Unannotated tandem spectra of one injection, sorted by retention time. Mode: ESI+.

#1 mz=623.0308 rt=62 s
623.033=0.948
558.017=0.408
541.007=0.114
540.006=1.000
478.990=0.043
477.988=0.435
475.995=0.219
457.983=0.066
455.985=0.208
416.959=0.040
415.971=0.147
413.976=0.181
395.966=0.052
393.967=0.258
391.972=0.038
373.966=0.049
353.955=0.061
351.961=0.087
349.964=0.039
333.949=0.055
331.953=0.114
329.956=0.049
311.945=0.044
291.938=0.060
290.925=0.046
289.940=0.063
287.947=0.048
269.934=0.037
247.933=0.040
245.936=0.038
125.993=0.049

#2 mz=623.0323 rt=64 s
623.032=0.882
559.016=0.035
558.016=0.332
541.008=0.127
540.005=1.000
478.988=0.050
477.988=0.361
475.992=0.211
457.984=0.068
455.985=0.196
415.971=0.162
413.977=0.144
411.981=0.033
395.967=0.048
393.969=0.221
373.960=0.045
353.954=0.037
351.959=0.097
333.950=0.042
331.952=0.129
329.958=0.043
311.947=0.042
309.949=0.035
291.938=0.046
290.928=0.037
289.944=0.076
287.948=0.054
269.934=0.041
245.936=0.035
125.994=0.035

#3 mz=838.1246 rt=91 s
644.012=0.111
623.030=0.096
622.033=1.000
621.852=0.055
604.784=0.062
592.972=0.044
561.569=0.045
477.995=0.060
427.489=0.047
250.935=0.047
219.103=0.046
219.017=0.058
217.097=0.269
200.067=0.049
195.021=0.052
145.090=0.058
144.081=0.247

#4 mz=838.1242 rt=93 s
824.969=0.032
644.025=0.030
625.052=0.031
623.026=0.069
622.028=1.000
559.272=0.032
484.416=0.040
218.105=0.032
217.100=0.291
144.083=0.167
144.064=0.042
132.083=0.036

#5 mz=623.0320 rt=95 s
623.032=0.905
559.022=0.040
558.017=0.337
541.009=0.119
540.006=1.000
478.990=0.054
477.988=0.416
475.992=0.257
457.983=0.063
455.987=0.206
415.971=0.163
413.976=0.159
411.979=0.037
395.964=0.046
393.969=0.237
373.964=0.050
353.953=0.055
351.958=0.114
349.959=0.039
333.947=0.049
331.953=0.152
329.955=0.047
309.951=0.040
291.937=0.044
290.928=0.058
289.943=0.080
287.948=0.059
269.938=0.044
267.941=0.036
125.993=0.038

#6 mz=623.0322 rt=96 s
623.032=0.866
559.024=0.038
558.017=0.327
541.010=0.118
540.005=1.000
478.987=0.045
477.988=0.357
475.992=0.245
457.984=0.059
455.986=0.200
415.971=0.165
413.975=0.138
411.985=0.036
395.966=0.051
393.969=0.239
373.963=0.038
353.955=0.050
351.958=0.092
333.948=0.036
331.951=0.134
329.957=0.041
291.938=0.047
290.927=0.046
289.943=0.077
287.945=0.038
269.935=0.039
125.994=0.032

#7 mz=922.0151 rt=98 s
922.016=1.000
814.530=0.016
789.992=0.018
748.945=0.016
710.833=0.024
678.000=0.027
644.046=0.024
622.037=0.020
485.556=0.016
409.896=0.016
403.990=0.017
325.946=0.018
321.926=0.021
319.923=0.022
318.936=0.016
303.146=0.020
301.136=0.017

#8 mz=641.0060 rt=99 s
641.002=0.148
619.950=0.069
603.017=0.078
602.023=1.000
601.924=0.059
595.989=0.063
520.020=0.057
383.241=0.057
344.058=0.071
312.127=0.058
245.115=0.068

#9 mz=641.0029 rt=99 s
641.001=0.155
637.654=0.067
630.876=0.096
619.958=0.147
603.018=0.156
602.022=1.000
582.006=0.161
540.833=0.070
538.000=0.108
412.950=0.083
237.108=0.080

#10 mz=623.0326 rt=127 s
623.031=0.893
559.017=0.044
558.015=0.356
541.008=0.126
540.004=1.000
478.986=0.040
477.986=0.400
475.992=0.244
457.982=0.084
455.985=0.219
415.970=0.138
413.975=0.159
411.979=0.035
395.963=0.041
393.970=0.237
373.963=0.041
353.955=0.044
352.943=0.035
351.960=0.088
333.945=0.041
331.953=0.125
329.958=0.049
311.945=0.043
291.937=0.048
290.928=0.045
289.943=0.077
287.946=0.054
269.936=0.037
204.976=0.038
125.996=0.036

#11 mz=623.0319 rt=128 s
623.033=0.894
559.018=0.038
558.016=0.334
541.010=0.106
540.005=1.000
478.985=0.046
477.988=0.359
475.993=0.217
457.982=0.063
455.986=0.210
415.971=0.149
413.976=0.153
393.969=0.249
391.972=0.037
373.962=0.038
353.953=0.055
351.959=0.081
349.966=0.033
333.947=0.046
331.954=0.138
329.957=0.040
311.945=0.034
309.950=0.039
291.938=0.048
290.927=0.037
289.943=0.068
287.946=0.046
269.937=0.054
125.994=0.045

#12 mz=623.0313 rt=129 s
623.032=0.881
558.015=0.314
541.009=0.133
540.005=1.000
478.985=0.042
477.988=0.387
475.992=0.256
457.982=0.067
455.986=0.195
415.971=0.150
413.974=0.151
395.962=0.050
393.969=0.221
373.962=0.040
371.968=0.033
353.953=0.048
352.943=0.039
351.959=0.081
333.947=0.044
331.953=0.120
329.956=0.035
311.945=0.033
309.951=0.033
291.936=0.040
290.926=0.036
289.942=0.058
287.946=0.043
269.938=0.051
125.994=0.042

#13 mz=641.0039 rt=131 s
640.999=0.140
622.016=0.069
603.025=0.221
602.022=1.000
601.912=0.062
581.965=0.058
542.030=0.057
540.007=0.073
512.211=0.057
487.999=0.069
485.082=0.072
477.958=0.065
476.215=0.069
438.974=0.059
230.928=0.060
217.036=0.057
129.102=0.080

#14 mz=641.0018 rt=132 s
604.025=0.084
603.032=0.198
602.023=1.000
583.010=0.074
561.942=0.068
437.974=0.073
310.992=0.108
289.968=0.071
194.042=0.073

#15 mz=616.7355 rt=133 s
558.015=0.428
539.990=0.286
537.267=0.246
497.092=0.210
475.990=0.214
466.998=0.226
331.959=0.274
276.102=0.698
242.079=0.218
222.101=0.448
204.087=0.849
202.966=0.242
186.076=0.310
168.071=0.361
138.055=1.000

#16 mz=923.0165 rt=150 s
923.012=0.219
789.992=0.024
319.085=0.035
303.075=0.046
302.077=0.169
301.071=1.000
226.026=0.032
185.166=0.028

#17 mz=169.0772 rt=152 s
169.077=1.000
152.111=0.027
142.069=0.024
118.074=0.024
116.058=0.027
115.058=0.136
103.049=0.025

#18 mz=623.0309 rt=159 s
623.032=0.927
559.023=0.040
558.017=0.353
541.007=0.129
540.005=1.000
478.989=0.054
477.988=0.413
475.993=0.237
457.985=0.072
455.987=0.212
415.971=0.161
413.975=0.154
395.964=0.035
393.968=0.238
373.962=0.051
353.956=0.050
351.959=0.101
349.961=0.036
333.947=0.036
331.952=0.100
329.957=0.054
311.947=0.034
291.939=0.041
290.924=0.040
289.942=0.077
287.948=0.047
269.940=0.046
125.995=0.036

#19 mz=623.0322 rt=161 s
623.032=0.886
559.022=0.038
558.016=0.310
541.008=0.112
540.005=1.000
478.988=0.042
477.988=0.370
475.994=0.225
457.982=0.066
455.987=0.215
415.970=0.139
413.976=0.151
395.966=0.041
393.969=0.233
391.973=0.033
353.954=0.050
351.959=0.100
333.948=0.039
331.952=0.124
329.956=0.044
291.937=0.042
290.926=0.041
289.943=0.060
287.946=0.038
269.937=0.041

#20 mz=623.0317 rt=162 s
623.032=0.950
559.018=0.035
558.017=0.323
541.009=0.094
540.005=1.000
478.984=0.052
477.988=0.420
475.992=0.238
457.982=0.064
455.987=0.226
415.972=0.160
413.976=0.161
411.982=0.038
395.966=0.046
393.970=0.230
373.964=0.040
353.952=0.055
352.942=0.035
351.960=0.092
349.964=0.038
333.949=0.043
331.953=0.141
329.957=0.047
311.946=0.038
309.953=0.035
291.937=0.041
290.929=0.043
289.943=0.080
287.947=0.048
269.937=0.051
125.994=0.035

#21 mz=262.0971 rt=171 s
262.095=1.000
236.096=0.074
235.084=0.148
235.010=0.048
234.122=0.049
227.101=0.047
223.101=0.041
220.101=0.056
219.092=0.200
218.078=0.174
217.079=0.176
215.049=0.048
186.987=0.062
185.003=0.045
175.098=0.047
169.069=0.053
169.045=0.042
168.134=0.050
163.086=0.049
163.029=0.066
151.131=0.048
143.081=0.045
130.067=0.048
129.101=0.076
99.932=0.049
95.091=0.047

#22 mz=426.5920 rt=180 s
422.838=0.063
410.030=0.053
376.056=0.057
367.275=0.083
350.175=0.053
346.141=0.060
333.980=0.055
332.136=0.058
319.055=0.053
300.928=0.064
291.171=0.057
270.101=0.058
267.111=0.068
263.121=0.057
262.129=0.236
261.126=1.000
255.107=0.056
230.153=0.055
229.152=0.086
216.975=0.057
215.141=0.084
211.139=0.055
191.080=0.057
188.078=0.082
184.094=0.072
183.132=0.053
176.049=0.064
159.064=0.085
147.113=0.080
141.105=0.063
141.049=0.062
137.058=0.079
136.064=0.520
132.084=0.065
129.104=0.117
113.063=0.070

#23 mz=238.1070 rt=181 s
192.102=0.056
166.090=0.021
121.086=0.206
120.083=1.000
104.062=0.053
103.058=0.139

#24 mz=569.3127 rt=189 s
569.316=1.000
527.082=0.052
524.246=0.045
517.289=0.042
411.037=0.041
358.200=0.045
347.104=0.055
326.204=0.071
310.966=0.042
288.170=0.042
249.171=0.048
249.147=0.040
245.111=0.266
241.039=0.044
240.127=0.053
237.808=0.048
236.109=0.080
235.108=0.099
229.155=0.048
215.146=0.045
208.149=0.057
199.111=0.058
190.927=0.042
187.130=0.048
185.161=0.058
173.130=0.053
171.106=0.049
166.074=0.041
159.072=0.055
145.069=0.051
143.090=0.040
140.110=0.048
136.069=0.091
129.110=0.078
120.083=0.047
98.064=0.065

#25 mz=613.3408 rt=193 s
613.346=1.000
585.043=0.066
536.199=0.045
528.314=0.055
511.302=0.058
497.269=0.054
477.209=0.077
475.192=0.049
395.147=0.053
378.175=0.096
368.127=0.068
365.188=0.045
364.070=0.060
359.136=0.073
339.228=0.046
320.104=0.049
300.167=0.055
300.091=0.058
283.173=0.061
268.957=0.053
255.107=0.051
227.107=0.045
201.990=0.054
197.126=0.073
190.080=0.049
187.109=0.055
185.129=0.058
185.096=0.045
171.149=0.078
136.075=0.049

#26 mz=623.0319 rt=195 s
623.033=0.962
559.018=0.041
558.017=0.345
541.010=0.110
540.006=1.000
478.986=0.048
477.989=0.429
475.993=0.225
457.981=0.071
455.986=0.240
415.972=0.127
413.975=0.149
411.979=0.037
395.967=0.045
393.969=0.251
391.970=0.035
373.963=0.051
353.955=0.051
352.944=0.040
351.959=0.087
349.963=0.036
333.948=0.044
331.953=0.140
329.958=0.041
309.952=0.036
291.940=0.053
290.926=0.047
289.943=0.080
287.946=0.052
269.935=0.044

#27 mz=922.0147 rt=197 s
922.012=1.000
825.060=0.031
789.998=0.034
783.250=0.023
677.899=0.029
671.372=0.025
667.973=0.033
643.991=0.023
643.369=0.023
609.516=0.031
595.763=0.028
523.176=0.026
497.199=0.026
492.992=0.025
198.970=0.026
132.970=0.031

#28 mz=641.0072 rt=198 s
631.020=0.059
613.429=0.051
610.977=0.049
603.017=0.190
602.024=1.000
601.919=0.066
584.380=0.073
582.273=0.053
582.028=0.149
562.016=0.057
540.008=0.089
535.963=0.057
489.991=0.050
480.856=0.054
417.963=0.054
399.079=0.059
343.192=0.070
330.160=0.066
313.199=0.057
297.083=0.054
291.014=0.067
252.133=0.059
244.169=0.049
239.088=0.054
226.124=0.056
226.087=0.066
215.162=0.049
212.150=0.058
211.147=0.049
208.111=0.065
203.099=0.091
183.148=0.050
169.130=0.101
155.119=0.065
155.084=0.056
136.062=0.052

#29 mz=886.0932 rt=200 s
866.972=0.066
787.005=0.054
737.552=0.062
729.230=0.061
672.003=0.055
644.010=0.471
625.069=0.056
622.040=0.096
585.147=0.053
545.170=0.086
533.189=0.055
480.274=0.075
431.121=0.056
402.211=0.056
384.161=0.053
270.961=0.054
267.133=0.072
266.068=0.169
265.069=1.000
263.096=0.053
213.135=0.067
191.066=0.079

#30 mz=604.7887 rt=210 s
568.250=0.044
531.216=0.042
518.241=0.044
513.211=0.054
464.244=0.067
457.163=0.042
449.174=0.045
440.216=0.063
416.245=0.045
397.192=0.065
337.142=0.048
303.150=0.198
302.148=1.000
284.162=0.042
283.051=0.048
256.147=0.099
255.109=0.042
224.063=0.046
222.033=0.056
209.100=0.052
205.093=0.071
201.128=0.043
188.084=0.066
183.153=0.080
179.131=0.044
154.093=0.044
105.073=0.063

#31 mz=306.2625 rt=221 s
306.263=0.509
265.017=0.020
251.122=0.037
246.223=0.033
245.231=0.090
244.287=0.023
244.225=1.000
241.087=0.024
235.977=0.020
201.048=0.034
200.201=0.258
165.028=0.020
156.176=0.027
146.120=0.149
132.102=0.118

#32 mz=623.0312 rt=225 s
623.032=0.852
559.019=0.032
558.014=0.320
541.008=0.103
540.005=1.000
478.986=0.038
477.988=0.401
475.993=0.239
457.982=0.065
455.985=0.192
415.970=0.156
413.975=0.163
395.965=0.039
393.969=0.237
373.961=0.043
353.951=0.043
351.960=0.082
333.945=0.034
331.952=0.108
329.957=0.046
309.949=0.037
291.939=0.040
290.928=0.046
289.943=0.074
287.948=0.047
269.934=0.047
125.994=0.043

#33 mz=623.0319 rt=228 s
623.033=0.876
559.018=0.039
558.016=0.316
541.007=0.115
540.005=1.000
478.989=0.039
477.988=0.368
475.991=0.226
457.981=0.058
455.986=0.199
415.974=0.149
413.974=0.150
411.979=0.034
395.968=0.048
393.969=0.224
391.976=0.037
373.963=0.054
353.952=0.050
352.943=0.039
351.959=0.088
349.963=0.047
333.950=0.039
331.954=0.111
309.947=0.034
291.937=0.041
290.925=0.054
289.941=0.065
287.948=0.057
269.934=0.034
125.993=0.032

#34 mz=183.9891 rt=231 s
183.990=0.057
176.986=0.024
167.976=0.145
166.982=0.227
165.978=1.000
138.968=0.061
136.022=0.027
132.997=0.024
131.981=0.023
130.046=0.037
123.013=0.044
122.008=0.322
110.003=0.025
108.006=0.342

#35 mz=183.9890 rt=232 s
183.990=0.101
167.975=0.095
166.984=0.088
165.979=1.000
164.973=0.034
138.967=0.035
133.003=0.032
130.040=0.052
123.012=0.021
122.008=0.348
108.006=0.275
102.038=0.025

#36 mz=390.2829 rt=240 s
373.958=0.048
354.261=0.093
347.166=0.053
336.248=0.139
290.249=0.100
282.969=0.048
256.933=0.040
246.902=0.058
245.943=0.042
241.176=0.041
241.011=0.040
235.200=0.041
231.082=0.048
194.173=0.043
194.112=0.043
193.193=0.044
192.179=0.047
175.118=0.052
165.010=0.047
161.131=0.078
149.121=0.043
149.021=0.063
121.097=0.041
121.069=0.046
120.068=1.000
107.090=0.073
102.058=0.264
97.106=0.045
95.085=0.043

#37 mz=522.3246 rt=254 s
375.053=0.036
343.258=0.037
342.262=0.394
332.171=0.037
330.949=0.038
324.253=0.101
320.978=0.037
319.171=0.034
298.992=0.033
296.263=0.052
290.931=0.039
278.252=0.034
233.072=0.032
228.930=0.041
223.204=0.079
221.113=0.039
211.935=0.041
205.002=0.035
184.083=0.049
173.099=0.039
149.134=0.060
148.025=0.031
137.136=0.039
135.081=0.034
121.106=0.037
121.072=0.053
120.068=1.000
109.102=0.034
106.057=0.042
102.058=0.271

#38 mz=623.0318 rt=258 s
623.033=0.960
559.020=0.038
558.016=0.321
541.008=0.127
540.006=1.000
477.988=0.386
475.991=0.247
457.984=0.066
455.986=0.210
416.955=0.049
415.971=0.159
414.967=0.037
413.975=0.142
411.979=0.035
395.965=0.050
393.970=0.261
353.953=0.057
352.943=0.040
351.959=0.082
333.947=0.042
331.952=0.133
329.957=0.045
291.937=0.039
290.927=0.042
289.943=0.075
269.937=0.038
245.938=0.037
125.993=0.035

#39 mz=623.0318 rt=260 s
623.032=1.000
559.020=0.038
558.016=0.326
541.008=0.120
540.006=0.912
539.930=0.037
478.987=0.057
477.988=0.407
475.993=0.206
457.981=0.062
455.986=0.206
415.969=0.129
413.977=0.125
395.963=0.050
393.969=0.201
373.962=0.043
353.955=0.041
351.958=0.086
331.954=0.116
329.957=0.041
291.939=0.036
289.942=0.059
287.947=0.048
269.937=0.041

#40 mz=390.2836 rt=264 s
373.963=0.062
354.269=0.108
338.885=0.043
337.243=0.046
336.248=0.113
326.275=0.045
315.903=0.042
315.235=0.058
308.257=0.129
301.950=0.045
290.964=0.045
276.121=0.056
271.220=0.063
249.957=0.059
221.079=0.049
217.203=0.090
189.040=0.072
177.134=0.043
163.154=0.043
162.136=0.042
160.024=0.071
155.005=0.047
149.026=0.069
147.119=0.043
122.068=0.045
121.099=0.054
121.077=0.047
120.097=0.047
120.068=1.000
109.106=0.204
107.075=0.046
106.055=0.099
103.066=0.100
102.056=0.179

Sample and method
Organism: Bacillus subtilis
Instrument: maXis
Sample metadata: strain: EA-CB0015; genotype: morphotype S
Title: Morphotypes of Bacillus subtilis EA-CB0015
